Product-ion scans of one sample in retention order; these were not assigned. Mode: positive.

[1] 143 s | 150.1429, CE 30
60.0811: 8
91.0692: 100
150.1427: 28

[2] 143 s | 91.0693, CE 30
65.0388: 5
91.0693: 100

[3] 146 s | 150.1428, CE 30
60.0811: 8
91.0693: 100
150.1428: 29

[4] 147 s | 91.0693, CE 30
65.0388: 22
91.0692: 100

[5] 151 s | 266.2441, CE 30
102.1278: 100

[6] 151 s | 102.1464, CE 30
58.0655: 40
72.0809: 16
74.0965: 100

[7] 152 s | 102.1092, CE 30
58.0654: 38
72.0809: 19
74.0965: 100

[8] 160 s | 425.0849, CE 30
103.9428: 3
184.0740: 7
211.7692: 4
214.2355: 20
425.0841: 100

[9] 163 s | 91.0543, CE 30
65.0388: 14
91.0543: 100

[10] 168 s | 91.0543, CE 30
65.0388: 17
91.0543: 100

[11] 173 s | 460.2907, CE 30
74.0965: 100

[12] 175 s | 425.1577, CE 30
367.1389: 2
425.1570: 100

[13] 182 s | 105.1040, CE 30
58.0653: 6
59.0689: 7
60.0811: 68
61.0844: 100

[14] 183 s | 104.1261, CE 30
58.0655: 8
59.0732: 3
60.0811: 100

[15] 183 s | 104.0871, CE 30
58.0654: 9
59.0733: 3
60.0811: 100

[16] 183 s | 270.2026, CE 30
104.1071: 100

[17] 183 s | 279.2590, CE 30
104.1071: 100

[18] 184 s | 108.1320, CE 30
58.0654: 2
59.0733: 1
60.0811: 12
61.0873: 7
108.1321: 100

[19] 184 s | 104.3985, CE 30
58.0655: 10
59.0733: 3
60.0811: 100

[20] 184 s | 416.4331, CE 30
98.0975: 76
140.0009: 75
204.2380: 84
246.2709: 100

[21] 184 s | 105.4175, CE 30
58.0654: 6
59.0689: 7
60.0811: 72
61.0844: 100

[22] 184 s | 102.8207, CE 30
57.1195: 100
78.9761: 87

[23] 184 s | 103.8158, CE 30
58.0654: 9
59.0734: 3
60.0811: 100

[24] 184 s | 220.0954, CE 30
123.9271: 73
142.0031: 100
189.9476: 67

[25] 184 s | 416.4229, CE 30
54.9388: 87
67.7965: 94
68.4330: 81
78.6657: 91
108.2653: 85
252.8125: 100

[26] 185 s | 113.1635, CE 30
69.1374: 27
113.1636: 100

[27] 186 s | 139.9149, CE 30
50.1845: 93
50.3864: 93
57.5350: 100
98.3552: 98

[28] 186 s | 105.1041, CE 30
58.0656: 5
59.0687: 8
60.0811: 78
61.0844: 100

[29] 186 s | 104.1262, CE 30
58.0655: 10
59.0734: 3
60.0811: 100

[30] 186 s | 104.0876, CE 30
58.0654: 9
59.0732: 3
60.0811: 100

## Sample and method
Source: Arabidopsis thaliana
Mass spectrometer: Thermo Q Exactive HF hybrid Orbitrap
Method: HILIC amide, positive mode
Material: plant tissue
Project: Arabidopsis Nit1 knockout metabolomics
